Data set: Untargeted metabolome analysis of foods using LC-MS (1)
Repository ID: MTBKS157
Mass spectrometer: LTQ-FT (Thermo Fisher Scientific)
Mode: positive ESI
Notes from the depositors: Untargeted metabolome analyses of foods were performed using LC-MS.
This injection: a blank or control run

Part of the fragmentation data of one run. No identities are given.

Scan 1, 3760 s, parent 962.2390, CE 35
514.7115 418
625.1452 999
725.0202 143
750.2722 341
834.3592 482
927.3618 719
944.0147 819
944.6606 412

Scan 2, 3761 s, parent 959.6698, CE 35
588.4151 611
913.1824 496
932.6220 147
941.0244 395
941.8532 999

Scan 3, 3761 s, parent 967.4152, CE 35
295.0440 108
302.7988 85
810.9560 316
839.9966 77
905.6146 108
950.6854 326
957.8289 245
958.4731 999

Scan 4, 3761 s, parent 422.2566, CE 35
130.9627 61
147.0281 65
150.9587 63
162.9864 59
185.0905 106
211.1003 68
223.0708 99
255.0804 89
265.0526 116
278.8560 171
310.0980 73
311.2009 123
319.2291 142
322.0501 132
323.2115 93
329.7962 63
337.2485 151
359.0645 116
365.6933 96
373.1278 55
376.1592 229
386.8288 410
391.2517 143
394.2853 341
403.4652 187
404.0910 999
404.7991 264
405.4563 175

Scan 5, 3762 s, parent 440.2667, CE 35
178.9602 484
184.9227 111
209.0986 552
217.2623 84
312.3362 561
386.0724 281
399.0563 359
403.4133 242
404.7749 999
409.3988 151
421.0943 193
421.7785 642

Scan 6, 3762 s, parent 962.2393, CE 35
259.3100 179
417.8870 204
449.0003 204
939.1807 999

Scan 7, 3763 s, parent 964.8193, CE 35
664.4232 236
819.3407 632
842.8148 54
921.3253 749
924.6105 999
928.6400 512
942.1423 894
946.7145 555
947.4258 232

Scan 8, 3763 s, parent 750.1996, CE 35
327.0623 173
611.9803 564
671.3162 222
689.3019 96
714.6639 999
732.9752 209

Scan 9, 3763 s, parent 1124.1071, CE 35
456.8987 999
1068.3348 119
1087.4607 132

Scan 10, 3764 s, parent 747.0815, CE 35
367.0906 430
439.0729 301
478.8728 316
562.6627 71
630.4395 78
667.6727 129
702.4644 373
711.6298 52
728.4847 714
737.3753 709
738.4160 999

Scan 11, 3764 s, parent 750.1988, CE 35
205.9199 343
566.2036 338
608.5569 999
654.2128 792
718.0458 407
731.8301 478

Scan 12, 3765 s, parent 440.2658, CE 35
148.1499 716
173.1064 339
235.0675 809
243.9340 229
285.1983 473
295.1807 247
353.0546 399
391.0073 470
394.1487 888
421.4847 999

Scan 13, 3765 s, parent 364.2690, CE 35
112.8925 207
121.0617 98
125.0240 116
141.1249 127
157.0342 83
175.1104 106
183.1262 104
198.0348 160
207.2122 71
219.2665 43
229.0455 129
277.1368 76
295.2095 139
296.8331 56
315.2946 172
315.9066 43
317.6906 91
323.0528 71
328.9186 162
333.3127 61
346.1628 999
347.2422 357

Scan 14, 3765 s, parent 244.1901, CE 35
227.1293 999

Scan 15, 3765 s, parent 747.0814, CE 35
381.3929 320
467.3099 301
629.1723 999
632.2086 163
640.3282 155
643.9871 94
649.9247 579
662.9702 330
701.3102 313
704.4438 82
719.2452 698
723.6981 195

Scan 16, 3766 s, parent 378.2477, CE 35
109.0680 75
121.0080 149
123.1147 173
133.1264 137
136.9114 74
158.8434 114
161.1783 191
165.1579 100
169.0890 84
179.2078 79
184.9946 131
233.2747 71
255.1738 220
262.1288 90
265.8308 70
286.2988 179
289.1916 143
290.8156 72
294.8356 85
318.9839 170
328.9331 76
336.8597 97
342.2518 174
342.8778 999
347.0233 72
360.3833 966
361.1981 440
372.4476 128

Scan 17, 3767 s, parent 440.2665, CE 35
147.1157 68
157.8159 176
159.1736 45
187.1067 107
191.9734 82
197.1986 48
202.9083 74
211.2421 44
262.8302 108
268.0475 118
281.1946 54
312.3834 224
314.2778 424
321.9958 123
341.2813 150
350.0093 141
354.0817 80
362.0851 46
387.1292 260
394.1243 197
404.8376 276
408.0869 55
409.4625 43
411.9270 55
420.0460 52
422.1809 999
423.0576 456
431.0763 210

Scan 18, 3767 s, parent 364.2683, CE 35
113.1479 192
114.8455 226
139.0316 176
143.1231 82
157.1811 135
161.0975 381
163.0212 129
199.0992 488
223.2066 250
253.0665 297
257.1777 177
297.2244 527
299.9851 353
302.1419 264
315.2256 426
320.1024 384
328.8615 293
334.3185 278
345.9177 999
347.2951 56

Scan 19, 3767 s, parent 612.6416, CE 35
415.3762 390
509.4285 999
554.4680 257
576.5847 193
593.9935 489

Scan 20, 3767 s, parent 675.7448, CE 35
203.7708 176
283.2724 642
459.1398 194
529.3430 268
565.6951 164
606.2812 170
616.0464 346
621.1424 165
639.8152 362
647.9243 79
657.4240 999
667.0147 566

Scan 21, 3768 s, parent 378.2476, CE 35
112.9467 165
126.8788 110
128.9519 119
131.1014 144
144.9866 79
147.0603 110
148.9279 274
150.8684 88
154.9926 98
167.0052 94
175.2054 91
201.0858 80
229.2703 80
240.9822 216
252.8437 158
278.3465 109
289.1129 125
290.8426 142
297.1253 86
316.8657 144
325.0114 363
329.0868 319
332.2080 64
341.6561 162
342.8173 999
347.1477 67
360.3539 736
361.1363 622

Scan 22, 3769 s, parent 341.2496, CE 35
323.2864 999

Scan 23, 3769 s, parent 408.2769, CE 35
140.9464 348
273.1802 174
320.3487 273
331.2570 78
337.4195 475
347.9818 166
349.2634 379
355.1580 306
359.1698 67
366.6934 166
378.7882 386
391.3492 999

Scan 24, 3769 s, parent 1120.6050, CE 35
862.3549 999
878.2333 117
989.8550 303

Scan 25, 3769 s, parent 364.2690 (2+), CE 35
105.2647 126
108.8021 132
112.9514 109
120.9236 128
129.2952 106
135.2357 150
141.3230 69
158.8937 129
170.8698 132
181.1961 165
208.7738 338
277.0648 99
291.1968 254
297.3125 57
301.2481 166
303.2101 165
306.2081 57
310.2806 125
314.6714 107
315.8027 154
322.6395 168
323.4521 56
326.2051 76
328.2100 522
329.1978 493
346.4050 999
347.1442 223
433.0291 110

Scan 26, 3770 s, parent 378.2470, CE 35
122.9257 185
128.9838 90
133.1351 66
137.0764 133
139.1586 145
141.0074 365
147.0501 122
150.8955 108
152.9924 73
163.1479 88
164.8470 185
167.1492 112
169.0024 117
175.0361 297
177.0414 113
181.1409 151
185.0310 84
189.1616 75
203.0147 111
215.1645 136
219.0602 68
225.2641 85
288.8308 376
325.8185 118
342.7401 999
354.8283 62
360.1811 308
361.2363 481

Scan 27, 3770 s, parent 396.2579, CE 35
144.0287 88
161.0509 88
164.9576 44
243.9546 79
268.0514 47
302.2970 199
324.3075 234
337.1964 182
350.2382 172
354.8435 97
368.3283 54
378.4145 999

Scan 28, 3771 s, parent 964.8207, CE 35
294.3063 999

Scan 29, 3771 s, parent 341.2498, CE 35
197.0957 45
299.9734 41
305.2842 102
323.3125 999

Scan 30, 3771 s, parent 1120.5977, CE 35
416.5035 138
968.5403 354
1035.0543 999
1101.9349 237

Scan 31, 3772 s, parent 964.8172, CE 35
941.6556 999
956.9041 967

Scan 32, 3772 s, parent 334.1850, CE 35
115.0496 124
124.9814 62
152.8223 49
169.0932 251
170.9014 137
182.8744 114
185.0380 207
186.8304 174
188.7870 200
193.1518 152
199.0380 150
204.1893 68
207.1964 178
242.8567 203
249.0991 68
256.0282 91
257.7421 85
266.9921 232
269.9336 60
271.1044 238
285.1526 987
298.9868 70
302.7148 41
316.0294 999
317.1535 789
319.0345 124

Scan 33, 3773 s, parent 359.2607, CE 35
237.2140 46
323.2534 54
341.2970 999

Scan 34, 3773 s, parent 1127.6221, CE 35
510.9305 100
814.4949 462
1016.7529 999
1103.8921 232
1105.5640 521
1109.8569 166
1111.8094 527

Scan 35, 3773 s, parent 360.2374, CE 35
120.0274 117
159.0348 153
169.0124 355
191.2061 251
192.8407 193
237.0768 250
248.9275 77
265.3258 446
266.1409 195
271.2527 80
275.1769 149
311.0638 445
315.0467 306
315.9821 210
324.6600 215
329.2239 168
340.1833 302
342.2513 999
343.2012 561

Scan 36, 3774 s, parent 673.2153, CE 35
273.0418 140
310.9861 81
395.1284 271
409.4211 113
410.4436 343
441.3479 169
489.0897 200
498.4857 102
506.5573 141
530.5716 68
591.9493 309
618.5188 333
654.8306 999
664.1899 327

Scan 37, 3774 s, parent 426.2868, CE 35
121.0066 243
156.9142 199
185.0894 265
193.9648 225
205.8174 113
218.2618 93
223.1958 190
227.2687 146
236.1529 167
241.2958 256
249.1487 127
267.8195 105
308.2653 164
316.2513 147
345.8765 115
351.2142 128
354.3584 741
366.1823 181
367.6576 130
380.1996 199
382.7076 97
385.0404 93
386.1818 347
390.3825 422
405.3564 274
407.0210 371
408.2500 999
408.9284 220

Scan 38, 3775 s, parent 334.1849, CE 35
128.0488 236
141.1190 98
149.1102 185
154.9822 151
163.1525 217
166.9886 195
169.0811 786
170.8953 162
183.0089 137
186.9785 247
204.0147 143
234.2164 133
234.9948 145
259.9313 132
263.2756 167
267.0135 481
280.9286 140
285.1124 347
288.2700 297
289.2072 171
292.0298 145
296.2303 86
299.0920 145
303.1372 127
311.1199 232
313.3858 266
315.8011 494
316.7677 999

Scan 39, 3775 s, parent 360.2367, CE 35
181.2331 59
229.1212 61
237.1617 103
263.1381 96
265.2531 50
271.2117 120
289.3106 75
293.2097 87
311.2908 121
324.9811 346
329.1290 142
342.2360 999
343.1349 313

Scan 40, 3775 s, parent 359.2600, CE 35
233.0299 62
265.2768 47
267.2377 95
310.2004 54
317.7374 46
341.2501 999
347.2382 113

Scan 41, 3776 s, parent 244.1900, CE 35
226.1118 999

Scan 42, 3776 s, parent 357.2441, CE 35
208.9734 71
321.1765 127
339.2020 999

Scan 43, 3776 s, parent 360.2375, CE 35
157.0692 43
193.0129 135
195.1249 67
199.0645 72
201.2090 153
209.0844 100
221.1806 69
235.0713 91
236.9472 128
249.2336 107
251.2993 103
257.7559 46
263.0730 87
266.7118 269
289.2380 820
307.1249 184
311.0138 202
314.8262 48
318.9662 128
324.7269 999
328.9500 194
339.2519 82
342.7793 949
351.1216 51
351.7285 53

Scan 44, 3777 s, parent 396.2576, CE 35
139.0779 470
339.0850 948
343.0741 350
352.9605 475
355.1709 277
360.1244 113
364.6920 827
378.2024 999
379.2819 711
381.9839 582

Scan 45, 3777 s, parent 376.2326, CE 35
146.9643 70
148.9692 46
151.0994 51
163.0816 160
181.1888 159
219.1547 61
224.7760 106
227.2444 125
240.9887 77
251.1635 63
268.9128 91
270.2508 54
277.9819 68
288.3033 141
297.8455 65
299.1618 53
309.2787 123
322.3499 44
323.0954 51
327.0974 368
329.9265 85
340.6926 447
341.3428 415
345.2448 46
346.7990 61
358.1606 827
359.0316 999
366.7657 68

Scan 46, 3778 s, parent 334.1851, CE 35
114.9130 97
131.1352 190
151.1255 343
167.1633 438
168.9685 999
171.1645 61
179.9496 533
201.8030 430
203.9473 757
239.2403 74
284.9315 386
298.3097 117
305.6966 263
315.1642 309
316.7253 554

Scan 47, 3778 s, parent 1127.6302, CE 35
1024.9482 999
1085.2905 399

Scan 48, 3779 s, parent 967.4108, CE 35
894.9293 999

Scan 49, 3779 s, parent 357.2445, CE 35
321.3227 59
339.2203 999

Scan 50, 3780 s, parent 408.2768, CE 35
116.8408 43
148.9747 181
155.1444 202
165.1243 80
169.1053 95
184.8076 57
204.0030 62
219.1613 131
231.8398 119
244.9637 99
251.2909 181
266.2342 59
273.3192 78
315.3137 83
317.9907 102
321.1256 64
325.2805 166
337.2594 62
350.1693 90
355.2486 270
356.8175 52
363.2899 73
368.8898 88
372.8738 286
377.6805 185
390.3471 999
391.4487 686
399.1798 245

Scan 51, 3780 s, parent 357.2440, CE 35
315.7383 43
321.2360 106
339.2914 999
